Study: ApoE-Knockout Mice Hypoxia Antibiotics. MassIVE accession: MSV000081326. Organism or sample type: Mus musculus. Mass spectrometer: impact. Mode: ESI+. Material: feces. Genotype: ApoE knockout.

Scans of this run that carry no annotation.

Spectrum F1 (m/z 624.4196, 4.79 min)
165.0920:33 166.0959:5 393.9694:4 455.9889:5 475.9932:4 477.9884:6 540.0062:16 541.0067:3 558.0156:4 622.0278:100

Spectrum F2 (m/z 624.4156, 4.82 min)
165.0920:20 393.9689:5 455.9854:5 475.9937:5 477.9890:9 540.0063:15 558.0162:6 622.0288:100

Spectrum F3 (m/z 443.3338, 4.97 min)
107.0873:13 111.0301:6 116.0717:7 129.0750:6 137.0910:5 149.1438:8 165.0906:6 167.0697:6 195.1001:6 205.0281:6 207.0576:5 261.1345:6 415.1242:6 441.2351:10 443.3332:100

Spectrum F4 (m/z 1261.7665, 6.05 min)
126.0549:4 138.0547:10 144.0664:6 168.0656:6 186.0771:44 187.0788:3 204.0876:75 205.0912:8 366.1400:100 367.1430:24 368.1438:3 554.5155:4 572.5226:8 573.5300:3

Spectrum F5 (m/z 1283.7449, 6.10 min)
144.0644:5 184.0772:6 186.0795:5 204.0862:19 205.0888:8 292.0979:5 293.2085:5 315.2007:5 366.1384:39 367.1359:9 368.1285:4 388.0365:5 542.4954:6 559.2788:5 573.5302:4 621.4658:5 741.5283:6 759.7506:6 918.6153:9 919.5927:6 1283.7477:100

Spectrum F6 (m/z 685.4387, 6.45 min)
86.0594:6 95.0896:7 139.1442:8 158.9522:9 159.1154:7 183.1074:6 184.0755:8 203.1846:9 239.0809:8 264.2636:6 282.2791:8 300.2927:17 354.8994:7 361.0292:8 385.2796:7 403.3336:7 496.2535:5 553.3254:8 609.3527:8 665.6311:9 682.5523:7 685.4333:100

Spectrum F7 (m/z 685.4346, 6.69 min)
151.1225:2 184.0712:4 189.1330:3 201.1292:2 217.1937:2 278.2263:2 282.2863:3 300.2865:2 335.3464:2 372.2201:3 388.2837:2 441.2148:3 495.2523:3 496.2647:6 497.2747:3 552.3304:5 553.3307:4 608.3890:3 609.4028:2 610.3749:3 638.9221:3 664.5980:2 665.4550:5 665.6214:5 667.4927:2 682.4835:2 683.2922:2 685.4340:100

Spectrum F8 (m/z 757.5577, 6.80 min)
86.0956:11 99.0822:5 115.0721:5 119.0840:7 126.0222:13 127.0245:5 133.0854:5 133.1012:5 148.0049:22 149.0124:5 165.0938:8 183.8661:5 184.0741:100 185.0761:11 199.1431:6 209.0770:5 227.1453:8 337.2519:11 355.2470:6 355.2700:8 389.2544:6 395.2323:5 433.2680:5 462.2641:10 463.2668:5 480.2761:17 481.2783:5 520.2678:9

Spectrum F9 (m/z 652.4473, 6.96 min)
173.1174:3 218.1544:100 219.1593:16 220.1641:3 435.2983:69 436.3026:29 437.3049:7 636.4128:3

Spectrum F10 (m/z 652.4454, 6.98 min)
69.9989:6 131.0920:6 147.0692:6 178.1307:8 179.1304:6 184.0777:6 189.1138:7 190.1202:6 200.8638:7 201.1320:6 218.1565:100 219.1599:38 220.1590:10 229.0069:6 239.0933:7 242.1491:14 251.1771:6 258.1939:9 284.8143:7 292.2278:6 298.2114:6 346.7910:5 435.3002:95 436.3024:25 437.3073:5 474.4767:7 494.3032:6 635.5589:6

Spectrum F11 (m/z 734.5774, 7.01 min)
109.1058:6 184.0735:52 233.1791:5 252.2676:13 253.2707:6 259.1003:6 264.2718:37 265.2520:25 272.2617:18 282.2790:95 283.2814:21 285.2837:6 300.2898:29 301.2921:11 314.2721:14 315.2856:6 318.3033:8 506.4838:8 518.4911:7 536.5015:20 537.5029:12 554.4216:6 554.5128:100 555.5126:36 556.5291:12 572.5184:26 573.5176:10 574.5209:7

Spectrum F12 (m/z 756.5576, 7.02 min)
99.0802:2 117.0914:3 125.0052:2 146.9857:5 184.0249:3 184.0745:65 185.0813:5 213.1829:2 233.1770:2 254.2573:2 257.0082:2 284.8195:3 335.1860:3 337.2490:2 391.2716:2 462.2701:2 564.3907:2 569.3785:3 572.4714:2 573.5256:2 583.9105:2 586.5022:2 592.4151:2 595.5007:3 606.3778:4 663.9423:3 756.5579:100

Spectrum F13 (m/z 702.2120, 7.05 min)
149.0447:10 167.0556:20 184.0743:13 223.0637:62 224.0657:10 225.0438:39 266.9999:9 281.0518:21 285.0104:38 297.0841:12 299.0620:57 300.0625:16 301.0586:10 303.0201:12 341.0177:22 342.0167:8 355.0702:100 356.0703:42 357.0689:23 359.0282:54 360.0287:17 361.0296:10 371.1002:23 372.1021:10 373.0854:20 429.0894:24 430.0871:11 431.0846:10

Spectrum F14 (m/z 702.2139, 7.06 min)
167.0568:16 184.0774:9 223.0646:61 224.0653:13 225.0447:44 227.0252:9 266.9991:13 268.9853:12 281.0511:16 285.0085:43 297.0831:16 299.0633:57 300.0639:18 301.0582:10 303.0202:10 341.0196:22 342.0192:12 355.0702:100 356.0705:31 357.0693:20 358.0729:9 359.0286:71 360.0304:27 361.0275:14 371.0998:23 373.0835:23 374.0821:13 429.0880:12

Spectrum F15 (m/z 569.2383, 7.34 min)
123.1183:7 133.0969:8 142.9370:31 161.1415:7 164.9207:100 166.9147:11 182.9360:6 185.1882:9 211.1525:6 262.2542:7 280.2637:8 282.2766:8 284.2923:6 304.2869:5 511.2743:5 514.3637:6 551.6102:6 566.4609:5 567.4708:6

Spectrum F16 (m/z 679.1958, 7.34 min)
142.9403:100 144.9493:8 160.9480:5 164.9224:21 181.0867:6 205.1223:6 262.8609:7 264.8446:18 327.1015:8 677.2257:7

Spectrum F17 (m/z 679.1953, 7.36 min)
83.0854:8 109.1060:7 142.9388:100 143.9417:7 144.9355:11 164.9220:10 262.8541:6 264.8484:25 369.3449:8 439.1989:7 511.2762:9 527.9927:7 607.3915:7 608.3948:8 676.4365:7 677.1941:10 677.4331:7 677.4894:8

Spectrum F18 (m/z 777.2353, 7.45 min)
167.0552:19 223.0648:37 224.0662:8 225.0440:14 227.0386:9 239.0983:8 281.0495:12 285.0100:30 297.0883:11 299.0625:65 300.0622:17 301.0615:13 303.0220:11 341.0176:10 355.0697:100 356.0709:37 357.0683:21 359.0275:39 360.0268:12 361.0284:14 371.1015:28 372.1013:11 373.0833:22 375.0825:10 415.0345:8 429.0862:20 430.0885:9 431.0885:8

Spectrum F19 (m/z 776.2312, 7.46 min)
167.0551:24 223.0650:48 224.0690:9 225.0448:16 281.0519:19 285.0111:34 286.0163:7 297.0816:12 298.0891:8 299.0621:76 300.0620:19 301.0592:22 303.0191:14 341.0205:10 355.0709:100 356.0704:32 357.0669:15 358.0649:10 359.0280:46 360.0316:15 361.0245:13 371.0988:14 372.1033:16 373.0823:21 374.0862:8 429.0884:24 430.0904:11 445.1195:9

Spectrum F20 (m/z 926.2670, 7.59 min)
167.0576:22 223.0626:48 226.9985:10 239.0939:13 281.0519:14 285.0103:12 297.0860:17 299.0625:50 300.0620:9 301.0580:9 303.0270:14 355.0038:14 355.0701:100 356.0711:29 357.0702:21 359.0292:59 360.0293:24 371.1012:38 372.1028:19 373.0861:33 374.0810:16 375.0728:11 429.0842:10 430.0932:18 431.0831:14 445.1320:14 446.1172:12 448.1122:9

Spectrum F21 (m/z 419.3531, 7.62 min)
90.9772:6 99.0434:9 126.0594:6 141.0553:4 153.0559:100 154.0597:44 155.0624:6 216.9249:6 226.9533:6 267.2147:6 417.2401:5 419.3569:17
